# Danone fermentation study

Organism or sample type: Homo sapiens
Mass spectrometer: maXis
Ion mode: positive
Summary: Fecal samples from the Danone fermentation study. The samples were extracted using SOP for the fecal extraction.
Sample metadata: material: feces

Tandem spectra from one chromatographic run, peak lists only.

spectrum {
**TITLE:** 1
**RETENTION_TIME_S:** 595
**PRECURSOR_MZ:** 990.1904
#mz	I
117.0882	46
175.1288	33
337.1029	31
447.2932	28
505.3391	45
621.4089	30
639.1487	27
677.4362	33
679.4557	37
737.4983	55
816.6574	31
853.5961	35
938.6605	30
959.0434	27
959.6474	28
960.6575	30
961.1592	53
961.2112	33
962.1695	29
986.2003	55
987.2151	172
987.7078	147
988.0603	27
988.2115	103
988.4943	27
988.5609	43
988.6809	394
990.1871	1000
}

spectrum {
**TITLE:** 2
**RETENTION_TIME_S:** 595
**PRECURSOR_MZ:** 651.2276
#mz	I
337.1051	912
338.1104	171
647.4316	37
647.7640	73
648.1091	899
648.3218	20
648.4431	1000
648.5419	29
648.7785	716
648.9307	22
649.1100	216
649.4493	114
}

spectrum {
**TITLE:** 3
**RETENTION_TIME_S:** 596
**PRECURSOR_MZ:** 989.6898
#mz	I
87.0434	40
115.0782	35
117.0950	31
175.1317	27
233.1742	27
313.1941	20
337.1088	35
445.2819	21
447.3075	26
476.3480	24
505.3357	22
550.3220	24
562.3588	43
621.4298	47
737.5089	27
841.9254	29
853.6027	44
908.8062	22
959.6418	26
960.6693	22
961.1703	31
986.2044	70
986.6998	59
987.0117	26
987.1995	174
987.7118	190
988.1552	25
989.6882	1000
}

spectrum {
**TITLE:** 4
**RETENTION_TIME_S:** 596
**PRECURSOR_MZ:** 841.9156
#mz	I
115.0760	45
117.0892	39
157.1245	50
215.1447	36
233.1738	35
313.1952	35
325.2209	26
363.9147	28
364.2451	36
438.2851	26
447.2920	32
467.3120	51
525.3488	31
677.5125	30
679.4617	30
737.5034	33
783.5450	117
783.8738	165
784.2198	149
784.5469	69
784.8737	36
795.5352	32
835.2631	28
838.6187	61
839.6243	50
839.9299	104
840.2650	138
841.9186	1000
}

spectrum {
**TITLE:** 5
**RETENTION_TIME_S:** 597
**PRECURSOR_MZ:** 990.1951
#mz	I
117.0888	27
175.1313	17
176.1345	20
186.1261	17
214.7520	16
293.2099	18
313.1960	16
331.2131	16
563.3674	25
621.4163	22
679.4591	28
680.4711	27
737.4998	55
795.5372	27
853.5924	17
902.6027	23
959.6716	18
960.1450	20
961.1702	28
969.6686	19
986.2127	53
986.6941	40
987.2115	108
987.7097	197
988.2191	65
988.5829	31
988.6769	218
990.1904	1000
}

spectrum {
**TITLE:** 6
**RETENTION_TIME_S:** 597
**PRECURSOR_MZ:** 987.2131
#mz	I
87.0433	234
117.0904	130
157.1255	76
175.1318	140
233.1706	149
234.1747	95
350.9223	72
365.0793	79
447.2930	143
505.3328	78
545.3880	74
563.3827	165
621.4138	194
737.5067	118
738.5155	72
823.5490	87
853.5789	143
912.6226	78
960.8375	85
965.6519	70
969.6763	70
978.7060	68
984.0017	112
984.2006	81
984.7592	81
985.2359	93
985.6468	83
987.2088	1000
}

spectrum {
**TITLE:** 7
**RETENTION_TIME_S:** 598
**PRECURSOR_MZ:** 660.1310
#mz	I
81.0290	105
99.0818	165
101.0958	207
115.0724	180
117.0905	320
175.1326	244
186.1182	233
197.1154	101
233.1756	182
267.1799	174
331.2097	176
380.2541	165
387.2393	105
389.2561	184
439.2918	114
445.2906	192
447.2985	161
467.3118	182
487.3180	132
496.8316	163
505.3267	124
591.5209	110
621.4229	178
632.4171	114
657.4428	822
657.7789	1000
658.1117	285
658.4464	227
}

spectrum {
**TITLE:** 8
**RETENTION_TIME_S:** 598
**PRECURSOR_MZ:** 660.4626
#mz	I
99.0801	207
117.0922	623
157.1051	134
175.1348	295
186.1240	476
215.1449	275
244.1687	285
247.8319	302
267.1814	208
273.1897	207
291.2200	150
302.2048	236
313.1977	157
351.2259	275
380.2500	242
380.7445	136
389.2602	148
409.2589	160
438.2838	178
447.2951	365
467.3150	317
496.3338	201
621.4207	199
657.4362	522
657.7693	1000
658.1086	501
658.4431	396
658.5071	221
}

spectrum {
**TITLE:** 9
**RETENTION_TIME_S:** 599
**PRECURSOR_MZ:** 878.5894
#mz	I
157.1222	77
209.0513	52
233.1728	71
264.1825	75
332.2102	68
337.1028	52
355.1803	65
445.2511	68
490.2733	61
545.3158	55
554.8836	103
565.3934	65
583.4021	64
776.7088	58
796.5776	75
855.5946	128
856.0980	164
856.6203	80
874.0924	122
874.6036	171
875.3349	59
875.6561	125
875.7342	74
875.9400	84
876.1105	332
876.4429	64
876.6152	193
878.5943	1000
}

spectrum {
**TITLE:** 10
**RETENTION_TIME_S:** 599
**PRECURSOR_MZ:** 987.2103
#mz	I
81.0323	50
87.0411	53
99.0795	68
117.0910	94
157.1213	62
175.1328	73
331.2184	41
337.1100	69
387.2352	39
389.2476	47
397.7708	37
447.2983	41
563.3815	74
621.4203	88
622.4174	56
679.4799	62
737.5036	97
738.4982	45
795.5407	86
853.5927	118
911.6222	77
965.6510	37
966.1473	64
969.6768	44
984.6726	53
984.7619	55
985.2258	94
987.2074	1000
}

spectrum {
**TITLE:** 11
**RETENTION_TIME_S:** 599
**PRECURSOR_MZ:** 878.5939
#mz	I
99.0782	107
157.1182	44
216.1875	35
255.1524	51
325.2334	35
368.9030	35
371.2648	35
429.2901	33
487.3271	35
700.5043	37
710.6321	49
795.5745	49
837.5206	39
855.5839	34
856.0942	96
856.5902	68
857.6198	35
872.9705	37
873.6854	35
874.0808	60
874.6111	144
874.9573	68
875.1104	77
875.6035	127
875.6486	65
876.1268	195
876.6255	321
878.5933	1000
}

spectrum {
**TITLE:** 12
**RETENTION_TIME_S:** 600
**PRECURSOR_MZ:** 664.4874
#mz	I
99.0840	441
101.0965	418
117.0908	1000
175.1324	614
186.1244	580
215.1434	491
233.1752	389
244.1677	426
247.8317	420
267.1796	488
273.1869	632
302.2049	399
305.8730	543
306.2050	587
325.2190	781
331.2154	447
371.2351	392
380.2448	457
389.2508	765
447.2976	969
467.3073	535
505.3374	541
563.3684	457
564.3772	392
621.4160	872
622.4202	402
}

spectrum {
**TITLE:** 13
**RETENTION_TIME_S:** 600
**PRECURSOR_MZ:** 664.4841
#mz	I
81.0307	278
99.0797	347
117.0902	1000
157.1223	199
175.1344	331
186.1235	318
233.1753	199
244.1671	201
247.8308	288
248.1640	319
267.1773	537
273.1924	330
286.8619	374
325.2208	344
380.2458	276
389.2513	276
409.2722	239
438.2856	319
447.2953	458
467.3127	233
467.8091	236
496.3296	216
496.8294	283
505.3339	460
545.3619	248
563.3781	454
621.4134	342
660.1290	325
}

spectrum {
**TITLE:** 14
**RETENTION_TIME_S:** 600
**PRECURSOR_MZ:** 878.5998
#mz	I
101.0977	41
157.1223	129
186.1245	39
233.1757	62
313.1236	41
409.2715	40
467.3073	49
487.3303	38
554.8755	71
583.3887	41
595.4043	42
596.2883	67
597.4139	47
701.4865	45
707.5073	48
783.5436	109
795.5539	53
826.5923	42
850.1022	39
855.5944	93
856.5903	38
874.1134	95
874.6099	142
875.1153	50
875.6147	76
876.1252	241
876.6165	203
878.5959	1000
}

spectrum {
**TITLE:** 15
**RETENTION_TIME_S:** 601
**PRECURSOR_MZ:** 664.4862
#mz	I
81.0310	402
87.0433	641
117.0911	975
157.1163	340
175.1339	590
186.1228	514
233.1730	404
244.1665	433
247.8308	723
273.1894	1000
286.8618	389
302.2128	423
305.8729	368
331.2085	404
371.2387	404
380.2479	516
389.2503	702
409.2689	452
438.7914	484
447.2947	882
467.3094	636
496.3268	319
496.8318	514
505.3304	852
525.8515	376
563.3776	662
621.4202	1000
661.4429	347
}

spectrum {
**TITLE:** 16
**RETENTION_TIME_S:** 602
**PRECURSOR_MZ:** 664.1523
#mz	I
81.0299	576
87.0441	503
99.0795	568
117.0898	1000
175.1328	685
186.1243	938
233.1761	521
247.8318	789
248.1665	489
267.1779	727
273.1843	323
286.8589	539
305.8748	341
306.2071	412
325.2209	480
344.9039	367
380.2499	383
389.2549	457
409.2672	443
409.7719	414
438.2892	444
447.2942	872
467.3100	539
505.3353	771
525.3533	420
563.3802	514
621.4182	731
660.4682	321
}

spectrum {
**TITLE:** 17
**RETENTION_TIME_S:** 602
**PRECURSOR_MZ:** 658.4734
#mz	I
81.0311	367
99.0790	700
101.0964	401
115.0744	532
117.0922	749
175.1348	679
186.1250	740
233.1782	410
244.1643	811
247.8291	1000
248.1608	465
267.1752	719
273.1863	401
286.8596	520
305.8665	489
313.2007	391
331.2180	358
380.2418	658
380.7515	465
389.2519	862
438.2952	612
447.2986	590
467.3061	443
467.8139	358
487.3268	300
496.3290	474
505.3355	544
563.3770	544
}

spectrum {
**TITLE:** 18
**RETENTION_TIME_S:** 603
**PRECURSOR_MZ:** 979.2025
#mz	I
87.0428	665
101.0947	428
117.0912	814
157.1245	313
175.1312	965
186.1181	371
215.1451	814
233.1732	703
244.1680	518
264.1851	246
273.1913	435
291.2149	406
302.2122	361
331.2267	498
447.2961	256
563.3752	351
621.4101	476
679.4746	335
737.4998	658
738.5018	284
795.5430	460
796.5502	271
853.5803	403
911.6259	386
969.6710	313
974.6734	291
975.1614	1000
975.6697	562
}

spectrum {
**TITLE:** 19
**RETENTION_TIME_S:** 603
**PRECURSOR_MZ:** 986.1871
#mz	I
87.0432	622
99.0835	161
117.0898	235
157.1222	156
175.1321	188
331.2034	159
389.2564	196
447.2925	183
505.3388	259
563.3760	289
621.4138	193
622.4240	228
679.4597	461
680.4733	196
737.5063	334
738.5054	163
795.5413	294
796.5460	171
853.5825	321
911.6221	320
912.6178	145
965.6594	333
966.1600	312
966.6582	315
969.6706	228
983.7103	233
984.2186	172
986.1812	1000
}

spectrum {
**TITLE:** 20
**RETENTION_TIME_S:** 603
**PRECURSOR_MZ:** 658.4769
#mz	I
81.0291	231
117.0920	1000
175.1342	226
186.1249	396
215.1437	441
228.8271	199
233.1758	351
244.1678	229
247.8303	577
248.1665	258
267.1790	654
323.9036	245
331.2082	229
380.2524	495
389.2507	399
409.2724	481
409.7726	221
437.2791	359
438.2897	343
447.2917	380
467.3086	718
496.3251	468
496.8233	285
505.3282	279
525.3481	266
564.3832	343
621.4216	359
655.5001	229
}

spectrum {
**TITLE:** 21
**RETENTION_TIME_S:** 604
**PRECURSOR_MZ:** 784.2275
#mz	I
87.0433	146
117.0899	263
175.1325	207
306.2040	147
325.2193	141
363.9176	130
380.2462	163
383.2582	143
438.2916	268
438.7894	145
447.2936	208
467.3084	224
467.8150	137
496.3309	228
505.3333	186
525.3502	275
554.3685	234
563.3766	219
583.3927	180
621.4170	181
737.5041	270
776.8851	173
781.8929	524
782.2205	1000
782.5550	772
}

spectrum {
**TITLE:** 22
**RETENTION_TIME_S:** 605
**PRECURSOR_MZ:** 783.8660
#mz	I
99.0802	42
101.0969	23
117.0900	33
175.1341	28
305.8716	21
306.2079	22
313.1985	26
389.2544	33
409.2641	24
438.2894	28
467.3069	24
496.3291	23
505.3372	20
525.3521	34
554.3690	23
554.8763	30
563.3802	37
583.3948	20
679.4569	46
737.5054	43
738.4969	21
780.5784	22
781.8887	125
782.2188	194
783.8750	1000
}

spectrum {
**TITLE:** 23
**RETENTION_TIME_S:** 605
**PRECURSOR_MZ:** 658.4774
#mz	I
81.0306	724
99.0813	475
101.0971	285
117.0893	958
157.1175	643
175.1329	606
247.8287	813
248.1698	394
267.1801	612
273.1845	346
286.8618	450
302.2074	282
313.1967	413
325.2135	411
351.2216	299
380.2438	522
389.2525	838
409.2639	570
429.2790	318
438.2833	556
447.2910	1000
467.3105	810
467.8114	293
505.3315	469
525.3524	352
554.3781	296
563.3740	497
621.4202	413
}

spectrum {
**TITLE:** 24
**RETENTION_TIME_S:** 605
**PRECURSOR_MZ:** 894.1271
#mz	I
87.0415	120
117.0902	88
175.1381	71
261.1689	103
275.0534	84
368.9356	82
380.7706	71
413.4809	82
481.8059	71
539.2443	118
723.5439	93
724.5403	77
783.5628	95
799.6063	105
840.2830	82
841.5883	217
841.8926	82
841.9289	138
842.2574	178
842.5931	82
881.4124	77
883.6216	79
891.1290	260
891.6387	200
892.1116	77
892.1478	79
892.6135	168
894.1194	1000
}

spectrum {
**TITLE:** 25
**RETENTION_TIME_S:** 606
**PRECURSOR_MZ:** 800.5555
#mz	I
87.0439	483
101.0915	335
117.0889	691
175.1311	335
233.1819	409
337.0987	268
364.2739	456
409.2573	289
417.2457	382
429.2794	275
447.3061	497
465.8107	309
496.3283	443
505.3365	302
668.4666	382
677.4608	315
679.4399	282
733.4673	275
737.5189	268
737.6443	275
743.5029	282
784.2081	430
795.5443	550
796.5411	430
796.6357	430
797.5729	584
798.8978	282
800.5475	1000
}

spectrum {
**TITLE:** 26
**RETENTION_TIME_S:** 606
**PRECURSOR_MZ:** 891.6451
#mz	I
101.0943	814
115.0805	686
117.0915	686
157.1256	453
175.1304	477
186.1269	442
264.1927	395
337.1123	419
345.2379	384
370.7358	384
448.9769	453
462.9211	384
466.2930	616
505.3331	384
523.3575	488
540.2462	419
589.4018	384
615.2723	453
678.4532	430
840.5941	616
841.5755	500
842.5821	430
873.0938	430
887.6054	477
888.5986	675
889.5135	675
889.6205	651
891.6580	1000
}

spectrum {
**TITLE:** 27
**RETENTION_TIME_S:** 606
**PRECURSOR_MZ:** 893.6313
#mz	I
99.0775	293
101.0942	202
117.0912	248
162.9940	165
173.1185	157
175.1333	198
273.2041	182
287.1853	244
337.1046	368
445.2862	252
478.3512	190
539.2367	500
546.3630	173
611.3856	182
783.8799	339
784.5505	277
841.5891	516
841.9233	471
842.2557	285
844.5834	161
872.5872	169
889.6445	240
890.7054	165
890.9609	351
891.0971	339
891.1461	632
891.6486	1000
891.9695	223
}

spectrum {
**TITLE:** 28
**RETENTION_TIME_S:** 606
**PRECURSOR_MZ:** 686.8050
#mz	I
87.0424	71
157.1319	79
175.1303	75
186.1292	193
233.1848	69
293.1667	68
343.9157	77
403.2455	73
476.4114	98
495.8192	68
496.3289	89
526.3969	68
560.1416	81
593.4449	68
662.4731	71
667.4534	604
667.7872	475
668.1411	93
668.4681	116
679.4659	85
683.1564	83
683.5548	156
683.9492	97
684.4918	116
684.8538	106
685.1443	152
685.2105	71
686.8022	1000
}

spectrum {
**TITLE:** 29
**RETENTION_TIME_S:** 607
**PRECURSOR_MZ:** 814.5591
#mz	I
117.0917	281
151.1254	169
186.1164	185
203.1370	202
261.1670	197
287.1830	197
306.2134	197
328.7612	275
330.3970	202
331.1975	185
337.0931	202
380.7358	197
401.2484	185
423.7688	180
503.3423	174
707.9731	253
771.1893	197
788.0092	281
795.1877	185
810.5535	180
810.8857	270
811.4496	174
811.8360	208
811.8774	343
812.0646	612
812.2214	270
812.5641	1000
812.8845	247
}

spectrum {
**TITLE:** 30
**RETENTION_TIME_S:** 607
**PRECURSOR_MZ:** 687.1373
#mz	I
74.9465	38
87.0440	40
89.9785	43
99.0798	48
115.0742	54
117.0917	47
175.1332	46
203.1332	38
235.1663	42
244.1681	40
286.8572	54
337.1165	44
343.2273	40
385.2351	39
387.2314	54
447.2865	49
489.3298	39
496.8576	48
667.4563	169
667.7911	125
668.1258	129
669.4736	38
679.8099	46
683.4243	39
684.4492	49
685.3494	44
685.4361	1000
687.1365	436
}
